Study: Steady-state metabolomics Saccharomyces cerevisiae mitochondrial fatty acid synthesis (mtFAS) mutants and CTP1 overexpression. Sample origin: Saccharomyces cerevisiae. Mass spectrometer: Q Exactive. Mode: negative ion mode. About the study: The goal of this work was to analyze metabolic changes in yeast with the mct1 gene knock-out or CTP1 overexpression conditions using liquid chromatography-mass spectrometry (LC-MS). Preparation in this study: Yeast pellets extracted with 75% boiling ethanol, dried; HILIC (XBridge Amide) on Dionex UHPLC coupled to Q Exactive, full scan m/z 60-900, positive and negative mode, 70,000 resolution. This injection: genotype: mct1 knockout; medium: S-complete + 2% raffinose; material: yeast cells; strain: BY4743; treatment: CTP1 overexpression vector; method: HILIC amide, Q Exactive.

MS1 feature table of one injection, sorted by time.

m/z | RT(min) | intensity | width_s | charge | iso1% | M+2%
303.111 | 2.67 | 2.2e6 | 3 | - | - | -
262.085 | 2.67 | 2.1e6 | 3 | - | - | -
154.041 | 2.67 | 2.0e6 | 6 | - | - | -
317.127 | 2.67 | 1.8e6 | 3 | - | - | -
292.132 | 2.67 | 1.7e6 | 5 | - | - | -
217.084 | 2.67 | 1.6e6 | 5 | - | - | -
296.126 | 2.67 | 1.6e6 | 14 | - | - | -
270.111 | 2.67 | 1.6e6 | 3 | - | - | -
226.093 | 2.67 | 1.5e6 | 3 | - | - | -
292.095 | 2.67 | 1.4e6 | 6 | - | - | -
228.053 | 2.67 | 1.3e6 | 3 | - | - | -
309.122 | 2.67 | 1.3e6 | 5 | - | - | -
259.095 | 2.67 | 1.3e6 | 10 | - | - | -
231.100 | 2.67 | 1.3e6 | 17 | - | - | -
307.106 | 2.67 | 1.3e6 | 9 | - | - | -
479.161 | 2.68 | 7.1e6 | 5 | 1 | 26 | -
134.895 | 2.68 | 1.0e7 | 2 | - | - | -
315.254 | 2.68 | 5.6e6 | 3 | - | - | -
183.041 | 2.68 | 3.8e6 | 5 | - | - | -
93.021 | 2.68 | 2.1e6 | 2 | - | - | -
287.223 | 2.68 | 1.9e6 | 4 | - | - | -
283.264 | 2.68 | 1.9e6 | 8 | - | - | -
174.031 | 2.68 | 1.7e6 | 11 | - | - | -
165.042 | 2.68 | 1.7e6 | 14 | - | - | -
194.047 | 2.68 | 1.4e6 | 6 | - | - | -
106.045 | 2.68 | 6.0e6 | 5 | - | - | -
235.088 | 2.68 | 3.8e6 | 4 | - | - | -
106.046 | 2.69 | 2.8e6 | 3 | - | - | -
307.142 | 2.69 | 1.4e6 | 5 | - | - | -
582.270 | 2.70 | 1.5e6 | 3 | - | - | -
106.047 | 2.70 | 1.4e6 | 2 | - | - | -
87.009 | 2.71 | 8.7e6 | 3 | - | - | -
131.072 | 2.71 | 2.5e6 | 5 | - | - | -
116.051 | 2.71 | 4.0e6 | 3 | - | - | -
85.030 | 2.71 | 2.3e6 | 2 | - | - | -
457.332 | 2.71 | 1.8e6 | 2 | - | - | -
113.061 | 2.71 | 1.6e6 | 5 | - | - | -
275.069 | 2.71 | 1.5e6 | 3 | - | - | -
94.981 | 2.72 | 1.3e6 | 6 | - | - | -
82.030 | 2.72 | 4.1e6 | 3 | - | - | -
